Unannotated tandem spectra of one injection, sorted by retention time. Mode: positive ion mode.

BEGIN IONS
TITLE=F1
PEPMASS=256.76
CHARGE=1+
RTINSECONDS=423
113.85 229
150.38 130
165.18 180
166.01 70
167.30 79
169.43 186
170.26 71
183.15 75
187.21 100
195.26 136
197.38 78
201.05 104
202.64 73
209.13 82
211.25 202
213.37 92
215.22 156
217.19 178
218.13 102
219.24 329
220.06 145
222.03 71
228.02 139
229.23 315
230.05 88
234.98 302
237.26 999
237.50 169
238.26 462
239.21 382
240.03 191
240.29 165
240.97 110
241.93 113
243.51 173
255.02 128
END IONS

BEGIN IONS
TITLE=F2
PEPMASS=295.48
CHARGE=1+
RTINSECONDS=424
136.46 195
141.51 109
171.33 101
182.28 204
183.15 340
209.15 168
217.22 651
217.39 219
222.38 193
223.13 274
224.23 108
232.20 167
233.01 127
235.20 139
237.13 114
239.63 113
241.99 113
249.22 234
250.23 410
251.17 101
256.91 119
258.01 287
259.07 126
261.10 159
264.08 209
266.13 112
271.03 122
274.02 100
274.63 100
276.16 999
277.29 576
278.20 224
279.22 283
280.10 226
286.38 179
291.13 131
END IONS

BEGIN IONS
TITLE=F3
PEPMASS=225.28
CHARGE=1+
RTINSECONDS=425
123.38 100
129.25 120
147.89 173
154.76 99
162.26 120
168.76 126
178.34 408
181.23 408
181.50 97
182.56 162
183.17 842
185.34 95
187.23 179
188.15 423
189.19 310
191.25 264
193.25 427
193.52 108
194.11 175
196.21 62
197.32 502
198.13 115
199.13 348
200.26 67
201.01 70
204.01 94
204.76 111
206.19 508
206.45 209
207.28 999
208.19 472
209.20 662
213.01 297
217.51 90
218.26 242
225.22 209
END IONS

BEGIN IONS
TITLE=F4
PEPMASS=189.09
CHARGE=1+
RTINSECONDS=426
100.60 37
101.37 57
102.60 243
102.94 87
104.67 33
105.62 38
111.78 62
114.63 50
128.44 93
145.34 97
147.32 42
149.00 26
158.19 24
161.38 44
166.13 26
167.23 46
168.07 31
170.30 148
171.38 169
172.18 71
173.11 999
173.29 79
174.05 31
176.24 40
END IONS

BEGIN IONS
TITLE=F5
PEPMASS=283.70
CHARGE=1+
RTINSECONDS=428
125.38 193
149.36 121
155.38 123
157.30 122
171.17 176
173.24 168
193.08 188
201.34 220
202.20 130
206.38 175
212.01 114
219.13 173
220.20 160
223.17 136
233.21 144
237.41 137
238.01 169
239.45 168
240.82 155
244.06 143
244.91 140
246.06 284
247.29 591
248.15 311
249.10 354
252.15 160
253.09 130
263.26 110
264.11 330
265.24 999
265.41 223
266.10 715
267.15 597
267.39 186
276.63 152
279.26 123
END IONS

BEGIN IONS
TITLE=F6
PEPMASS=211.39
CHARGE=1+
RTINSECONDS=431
102.94 23
117.26 161
134.38 262
135.72 368
137.16 210
138.01 272
147.12 41
151.12 49
155.28 292
165.38 396
167.29 560
171.26 272
172.13 179
173.00 776
173.29 574
175.29 158
177.37 246
178.12 58
179.14 197
180.17 56
182.49 202
183.36 397
185.00 39
190.13 104
192.18 435
192.42 153
193.26 999
193.51 298
194.18 587
195.25 484
196.25 30
203.75 180
211.25 230
END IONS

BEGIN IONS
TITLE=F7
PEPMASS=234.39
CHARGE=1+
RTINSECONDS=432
103.63 51
104.47 60
124.43 27
148.63 27
161.17 25
169.26 24
170.14 74
174.16 23
188.21 75
188.45 21
189.23 36
190.21 38
192.93 30
194.13 29
195.12 51
198.28 332
198.54 35
199.30 49
207.22 26
215.22 95
216.22 999
216.49 109
217.25 85
218.16 36
END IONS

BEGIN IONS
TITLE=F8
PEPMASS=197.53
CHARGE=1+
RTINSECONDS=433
110.27 117
110.70 152
124.88 65
125.48 143
126.48 155
127.18 187
147.01 164
148.12 42
152.17 148
154.12 39
155.44 394
156.51 343
159.88 105
163.25 254
166.76 248
167.51 168
168.47 128
169.36 713
174.12 58
175.75 164
176.75 116
178.25 477
179.20 999
180.26 308
181.22 201
197.25 52
197.88 98
END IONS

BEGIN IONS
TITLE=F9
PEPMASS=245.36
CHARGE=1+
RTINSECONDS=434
128.60 110
131.38 143
155.26 310
156.27 172
157.35 193
170.39 187
172.18 129
181.28 277
184.31 113
186.52 103
186.88 65
189.28 112
190.22 87
196.38 123
198.36 163
199.34 476
200.20 327
201.09 501
201.40 130
202.38 180
204.00 265
205.17 104
206.95 157
208.18 78
208.81 101
214.13 116
217.20 394
218.13 173
225.24 206
226.15 752
227.19 479
227.38 144
228.19 999
229.11 544
237.76 306
245.26 112
END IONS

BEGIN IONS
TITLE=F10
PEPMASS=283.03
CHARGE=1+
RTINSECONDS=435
113.41 116
155.33 161
157.30 190
163.38 131
182.25 277
188.48 200
193.03 140
195.01 190
197.26 501
199.27 173
207.30 125
210.27 125
213.53 142
214.64 128
223.16 130
224.13 143
225.14 433
228.11 231
236.17 237
239.05 121
242.28 269
243.00 131
246.26 231
246.97 656
247.38 238
248.08 554
250.04 128
253.09 153
260.89 237
263.37 261
264.00 211
265.20 999
266.02 559
266.27 203
267.01 507
268.98 147
END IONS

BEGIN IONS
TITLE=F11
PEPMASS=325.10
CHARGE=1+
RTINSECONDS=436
153.44 123
182.38 155
189.07 130
191.36 230
195.16 166
211.16 189
225.07 157
234.08 139
238.24 236
242.13 185
244.01 147
245.05 136
252.17 206
262.51 231
265.15 147
267.17 147
279.19 313
280.02 257
284.12 155
285.26 287
287.13 167
288.07 441
288.99 718
290.05 247
292.13 168
296.05 160
297.18 146
297.92 172
306.15 499
307.17 999
308.11 381
309.19 323
313.13 118
315.63 176
318.88 125
324.90 190
END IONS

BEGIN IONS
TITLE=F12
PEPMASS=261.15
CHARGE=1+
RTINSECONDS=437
126.41 281
129.38 192
136.35 668
148.50 128
158.26 157
174.21 154
185.23 178
187.91 170
197.14 167
198.29 260
199.21 251
202.13 128
205.14 282
215.15 141
216.12 158
217.05 217
218.20 215
219.15 473
221.97 212
224.13 243
225.20 133
226.14 339
233.24 672
233.38 209
239.15 677
240.04 801
242.20 781
243.25 510
243.64 171
244.31 626
245.10 999
245.44 334
246.38 193
247.88 563
250.75 145
251.75 223
END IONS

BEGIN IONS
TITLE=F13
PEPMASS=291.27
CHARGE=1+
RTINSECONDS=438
107.26 141
136.26 108
157.34 358
159.29 180
171.38 150
186.26 121
187.13 121
201.30 108
203.14 105
206.26 172
222.13 87
223.01 68
230.13 107
231.35 96
234.26 220
244.25 102
244.76 202
245.21 245
246.26 258
247.35 120
248.13 257
249.11 295
254.29 76
256.33 277
260.26 93
262.08 68
264.13 162
271.15 386
272.13 999
273.15 455
274.07 370
275.18 397
276.09 116
277.79 86
280.13 214
281.22 383
END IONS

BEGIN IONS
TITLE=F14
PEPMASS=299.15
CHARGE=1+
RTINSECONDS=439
136.44 317
143.13 186
155.34 182
183.26 187
185.26 208
200.13 220
201.01 240
209.20 901
211.34 237
211.51 191
212.01 366
217.20 704
218.12 401
227.13 721
233.16 420
235.09 222
238.09 169
239.18 170
243.17 170
252.13 187
253.15 536
255.11 189
257.39 193
261.95 231
263.05 816
263.26 180
264.01 207
265.21 205
274.91 999
277.06 158
277.27 197
280.21 493
281.11 911
282.07 624
283.04 330
299.10 196
END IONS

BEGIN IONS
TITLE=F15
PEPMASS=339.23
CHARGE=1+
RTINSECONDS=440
136.25 145
182.26 213
215.20 391
217.01 164
242.28 233
243.25 117
250.02 140
251.96 534
252.31 189
253.13 273
258.16 202
259.11 165
261.19 999
261.75 254
276.83 209
279.15 419
280.05 268
285.26 126
292.10 253
294.14 211
295.08 277
297.09 251
299.96 165
301.51 298
302.11 303
303.23 268
311.05 221
317.94 166
319.38 169
320.22 345
320.46 160
321.04 172
321.44 368
322.18 307
323.17 370
339.04 178
END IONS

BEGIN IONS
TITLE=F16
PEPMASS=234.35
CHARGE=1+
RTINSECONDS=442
103.65 24
104.56 90
104.88 42
114.11 47
115.91 27
130.53 34
137.14 36
170.20 23
174.28 29
177.22 21
186.25 21
187.14 61
188.22 179
188.49 25
189.13 79
190.21 42
193.01 49
193.88 20
197.12 26
198.28 376
198.62 40
204.22 33
206.08 50
213.11 33
214.53 20
215.24 140
215.41 41
216.27 999
216.54 139
217.24 160
217.53 26
218.09 105
234.01 31
END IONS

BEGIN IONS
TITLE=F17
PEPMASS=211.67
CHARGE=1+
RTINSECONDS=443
135.55 223
137.47 113
138.17 116
140.51 126
153.51 239
155.19 228
159.25 105
161.75 166
164.34 134
167.36 155
169.21 124
171.10 143
173.24 879
175.28 440
175.63 118
179.31 423
180.18 131
182.29 85
183.33 578
192.28 317
193.23 999
193.54 83
194.25 430
195.18 43
196.25 62
203.22 97
206.25 54
END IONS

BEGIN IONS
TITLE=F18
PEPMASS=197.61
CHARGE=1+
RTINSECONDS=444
110.55 174
126.00 22
135.46 114
136.27 273
141.57 175
146.13 110
152.22 254
154.24 105
155.31 94
157.26 291
162.25 123
163.19 178
164.38 255
167.36 109
169.44 383
169.69 143
170.88 28
177.79 112
178.31 268
178.63 97
179.23 999
180.11 333
181.30 326
182.14 99
END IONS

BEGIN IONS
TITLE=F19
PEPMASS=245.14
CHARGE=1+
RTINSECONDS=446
121.63 92
128.51 166
132.46 180
136.26 69
145.63 59
149.13 59
156.25 97
158.38 103
164.09 90
170.26 113
181.20 237
185.35 159
189.18 97
191.51 87
195.51 96
198.16 130
199.36 290
200.05 65
201.16 161
203.07 60
205.05 247
207.12 78
212.25 62
214.26 109
214.63 66
217.18 383
221.15 91
225.06 95
226.26 999
227.12 638
227.44 172
228.17 192
229.27 260
232.00 73
237.26 74
244.94 240
END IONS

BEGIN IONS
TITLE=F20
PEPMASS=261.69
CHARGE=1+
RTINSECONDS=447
120.29 120
128.66 116
136.33 269
155.30 331
156.14 342
160.26 115
171.14 188
173.15 122
175.01 115
187.22 112
193.04 115
206.88 230
215.21 226
216.12 134
217.13 272
219.13 218
221.11 292
223.11 149
224.17 186
225.29 231
226.07 172
232.30 166
233.29 999
234.21 369
239.04 224
239.93 182
242.18 879
243.10 432
243.41 197
244.19 297
245.14 774
245.48 116
246.09 273
248.13 198
249.26 175
259.51 189
END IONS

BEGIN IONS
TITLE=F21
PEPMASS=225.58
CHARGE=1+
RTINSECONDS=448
113.43 98
129.35 122
154.28 138
162.63 205
169.35 273
178.39 265
179.15 258
180.30 147
181.28 382
182.08 128
182.44 109
183.16 840
184.40 154
185.21 172
188.10 141
189.21 262
193.21 592
193.47 150
195.25 89
197.25 269
198.04 87
199.40 114
200.14 145
202.00 76
205.18 296
206.24 530
207.23 999
207.47 287
208.29 92
208.51 99
209.22 373
209.42 150
210.24 195
215.13 157
218.75 66
225.24 107
END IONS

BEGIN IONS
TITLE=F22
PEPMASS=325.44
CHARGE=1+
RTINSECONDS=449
183.38 120
208.48 78
211.21 193
212.33 119
220.25 81
237.16 234
244.96 314
252.11 78
254.21 148
256.88 91
269.17 157
279.13 159
280.24 183
284.01 108
285.32 76
286.76 119
288.23 203
289.08 454
289.30 218
290.19 78
291.09 168
293.17 95
294.17 138
295.50 86
302.75 126
303.11 202
306.10 192
307.11 999
307.39 204
308.06 184
308.26 93
309.14 216
309.51 93
310.02 91
319.15 82
320.53 172
END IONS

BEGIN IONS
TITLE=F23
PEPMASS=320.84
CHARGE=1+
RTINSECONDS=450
118.38 402
157.43 287
191.23 601
198.89 262
211.51 315
228.38 264
232.09 323
233.06 246
247.20 276
251.22 472
255.26 507
257.11 313
259.09 304
259.69 232
260.30 355
261.38 320
262.88 242
275.14 515
276.22 340
277.16 321
277.93 312
279.24 382
281.05 265
283.07 441
283.99 437
285.04 251
287.76 260
294.13 535
297.88 402
299.18 288
301.19 906
302.16 856
303.18 999
304.00 470
306.63 385
308.13 314
END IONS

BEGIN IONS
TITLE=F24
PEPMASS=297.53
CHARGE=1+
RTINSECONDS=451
136.47 134
184.33 121
191.04 204
200.23 131
208.37 115
209.10 409
211.19 332
217.23 999
217.47 269
224.22 124
225.05 175
226.12 260
227.10 347
234.30 134
235.06 593
236.31 188
239.55 156
250.17 125
253.14 125
254.26 210
255.38 195
256.18 132
257.05 191
257.97 298
260.07 293
261.08 497
263.09 199
268.34 219
273.99 391
275.02 486
275.87 130
278.13 472
279.24 605
280.20 355
281.07 468
289.63 157
END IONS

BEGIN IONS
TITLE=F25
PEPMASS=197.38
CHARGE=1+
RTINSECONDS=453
101.55 135
110.51 238
112.38 105
120.88 67
123.50 104
124.78 107
127.12 37
128.88 264
141.38 101
152.26 180
155.24 326
156.35 142
157.31 382
159.13 173
160.08 35
161.48 108
162.12 66
163.43 437
169.24 246
170.26 194
173.16 126
177.14 120
178.11 422
179.21 617
180.33 999
181.23 700
183.69 159
END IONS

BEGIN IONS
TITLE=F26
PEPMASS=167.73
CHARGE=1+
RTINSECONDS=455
120.44 464
121.50 75
123.47 202
124.35 108
125.41 167
126.33 999
126.53 134
127.35 126
129.75 141
137.01 132
137.75 81
139.99 80
143.38 205
144.29 575
148.41 145
149.35 603
149.92 163
151.34 510
END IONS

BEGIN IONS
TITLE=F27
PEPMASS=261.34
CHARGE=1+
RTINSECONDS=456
134.38 128
136.41 758
155.32 112
157.30 162
173.26 239
174.09 268
177.22 247
197.34 316
201.06 205
202.25 182
215.19 215
215.99 232
216.49 159
217.32 332
219.16 448
220.01 347
220.91 213
224.17 280
225.25 157
227.78 223
232.25 172
233.21 667
234.09 248
238.13 116
239.96 250
242.07 773
243.11 809
243.37 583
244.15 573
245.14 999
245.40 141
246.10 460
251.08 288
252.76 113
254.63 142
261.22 566
END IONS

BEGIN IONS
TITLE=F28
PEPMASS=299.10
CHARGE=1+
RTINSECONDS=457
136.38 397
158.26 254
176.01 258
197.29 145
209.18 999
210.41 138
211.18 490
217.13 337
218.18 506
219.24 267
227.21 742
234.78 335
243.21 176
246.13 177
255.05 292
256.95 143
257.96 163
261.08 176
262.18 268
263.07 787
264.07 241
269.51 264
270.97 206
275.02 203
276.02 196
276.96 227
277.37 183
279.10 328
279.44 200
280.07 331
281.13 426
281.51 196
282.04 556
283.12 568
290.13 143
299.05 156
END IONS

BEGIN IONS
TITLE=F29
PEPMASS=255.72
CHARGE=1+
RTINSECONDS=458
135.36 71
139.47 55
147.43 96
165.28 169
169.34 156
176.27 63
177.25 83
179.26 54
183.04 131
185.28 83
192.92 57
193.51 56
194.25 116
195.47 101
201.46 72
203.34 83
208.19 108
209.92 58
213.90 96
215.00 201
219.14 516
220.16 155
221.14 134
225.12 53
227.25 120
231.13 51
231.93 59
236.25 61
237.15 999
237.48 168
238.13 198
238.38 113
239.13 240
240.05 64
243.13 53
248.88 193
END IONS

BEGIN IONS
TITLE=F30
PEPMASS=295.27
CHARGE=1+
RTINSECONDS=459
136.36 153
159.40 99
166.03 183
178.24 132
182.27 303
206.88 102
209.08 202
213.89 169
217.07 231
217.95 147
220.01 122
223.09 360
233.15 136
235.00 112
235.36 144
236.15 100
237.63 132
239.28 102
241.15 175
249.24 273
258.16 246
259.01 194
260.91 139
265.33 123
270.93 209
271.37 123
271.76 102
273.90 152
276.23 999
277.02 690
277.44 126
278.11 822
279.92 218
285.31 255
289.00 101
294.88 140
END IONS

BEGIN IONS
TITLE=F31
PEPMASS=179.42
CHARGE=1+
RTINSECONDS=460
102.47 48
109.45 94
130.00 61
131.63 108
135.75 58
137.46 999
137.70 357
138.43 168
139.18 27
144.38 97
148.06 324
151.25 45
157.10 22
159.12 32
159.63 63
160.19 115
161.26 200
161.59 63
163.25 49
164.50 53
168.26 150
170.01 160
175.12 91
179.26 111
END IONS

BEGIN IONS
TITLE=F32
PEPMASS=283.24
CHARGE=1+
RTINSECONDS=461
107.51 83
111.63 85
122.63 84
155.33 76
157.21 147
165.17 93
166.38 88
184.15 122
193.05 82
195.32 113
197.27 185
202.11 95
221.13 117
222.37 79
225.44 194
229.39 161
236.13 103
238.20 90
239.22 207
240.31 131
241.26 82
244.09 220
245.21 180
245.92 102
247.30 278
248.38 88
253.07 104
262.08 77
264.21 357
265.26 999
265.53 127
266.08 267
267.09 418
267.32 138
273.13 354
276.63 88
END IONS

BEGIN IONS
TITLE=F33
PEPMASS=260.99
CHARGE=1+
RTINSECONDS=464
136.36 380
150.13 112
171.27 90
174.43 127
181.15 66
182.28 113
186.63 129
187.21 132
202.50 100
212.63 280
215.64 90
216.24 468
217.35 250
217.58 126
219.02 109
220.97 131
223.02 79
224.17 61
225.12 268
231.30 82
232.42 127
233.21 592
237.13 76
239.10 63
241.19 321
241.61 88
242.18 404
242.49 329
243.11 999
243.42 98
244.14 567
244.65 121
245.14 87
248.13 210
251.00 85
252.01 70
END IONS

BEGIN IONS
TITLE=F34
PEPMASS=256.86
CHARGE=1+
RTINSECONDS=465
147.26 90
154.50 144
165.34 101
167.25 200
169.23 421
170.27 89
174.31 105
183.22 225
185.24 156
185.81 106
197.18 173
201.32 111
205.51 90
213.08 215
217.20 111
217.94 78
219.13 459
219.67 116
220.23 272
222.92 79
227.38 87
228.01 108
229.12 195
234.04 145
237.25 999
237.53 289
238.08 619
238.31 99
239.14 421
239.42 85
240.07 102
241.11 150
245.25 79
247.63 90
250.88 221
254.76 220
END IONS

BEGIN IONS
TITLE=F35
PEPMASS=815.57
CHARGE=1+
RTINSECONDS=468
267.20 60
268.99 81
285.98 99
299.13 446
345.13 127
355.11 999
355.39 105
357.01 116
430.01 127
444.01 101
502.94 233
504.01 87
515.00 103
546.76 69
581.76 80
599.27 77
638.93 165
643.18 172
656.70 62
680.51 71
688.80 63
712.01 122
728.38 78
739.88 183
740.89 80
741.87 101
749.88 67
774.25 131
778.49 94
779.78 331
780.26 139
780.93 121
787.64 98
795.35 234
796.43 241
797.51 85
END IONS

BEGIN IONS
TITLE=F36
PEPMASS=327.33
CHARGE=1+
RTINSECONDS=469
132.52 105
171.26 163
187.26 117
197.13 250
213.38 162
220.13 89
253.30 102
254.16 271
257.76 224
266.19 119
267.24 150
268.59 154
281.18 89
282.21 350
283.20 386
285.30 138
285.77 139
288.09 108
289.13 149
290.04 238
290.81 155
291.41 112
292.14 242
296.00 116
298.06 263
299.06 87
304.97 198
308.18 505
308.53 204
309.23 298
309.41 154
310.15 999
311.27 165
312.34 186
312.88 129
322.13 179
END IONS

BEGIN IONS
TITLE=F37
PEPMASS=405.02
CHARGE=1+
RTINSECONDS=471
241.26 214
242.26 250
244.14 396
248.13 244
273.11 653
280.26 206
287.16 290
289.04 254
289.76 249
293.08 440
298.26 254
315.20 196
316.13 326
317.06 410
319.14 270
322.30 373
347.11 400
359.01 246
359.73 250
361.91 380
363.84 437
366.90 349
368.08 704
369.20 321
370.05 405
371.13 999
372.10 256
377.13 247
379.16 197
380.77 220
385.33 818
386.12 829
387.15 626
388.09 844
389.13 255
396.08 357
END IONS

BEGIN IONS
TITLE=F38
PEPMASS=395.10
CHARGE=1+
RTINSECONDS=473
185.19 408
213.27 999
218.26 253
259.38 296
261.06 417
263.06 231
265.26 212
268.26 293
305.17 619
307.32 387
320.18 290
321.84 211
324.75 229
337.03 303
338.14 240
339.05 463
350.12 305
352.94 525
354.15 228
355.96 267
356.95 249
357.95 215
359.15 483
360.06 895
361.04 267
367.22 406
375.22 919
376.10 613
376.64 424
377.19 917
378.06 730
379.00 305
382.88 260
384.63 382
385.63 686
393.16 210
END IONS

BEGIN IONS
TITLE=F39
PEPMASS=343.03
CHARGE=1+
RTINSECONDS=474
185.31 200
189.33 288
192.26 136
199.26 264
209.21 105
210.12 81
213.21 131
227.38 260
229.27 135
231.51 139
245.24 223
252.20 134
254.19 132
255.06 532
257.19 113
257.89 113
261.17 727
262.14 146
271.16 124
283.13 140
284.12 263
296.06 139
298.04 156
299.13 81
300.29 181
305.79 126
307.13 999
307.38 95
308.11 382
323.13 348
324.03 311
324.32 117
325.21 621
326.08 563
327.03 130
328.38 187
END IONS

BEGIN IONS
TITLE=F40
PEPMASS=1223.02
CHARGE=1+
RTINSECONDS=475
716.05 17
878.06 125
1040.10 205
1040.28 52
1222.98 999
1223.22 253
END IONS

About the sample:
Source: Actinobacteria
MS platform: amaZon ETD
Preparation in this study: 1 L cultures in IPS-2 medium extracted with EtOAc or BuOH; 100 ug analysed by LC-MS/MS on amaZon ETD ion trap.
Run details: method: amaZon ETD ion trap; medium: IPS-2; strain: CNQ796; extract: butanol
Dataset: actinomycete CNQ796, CNQ027, CNP993, CNP994, CNT335, CNX449, CNX657 extracts
Repository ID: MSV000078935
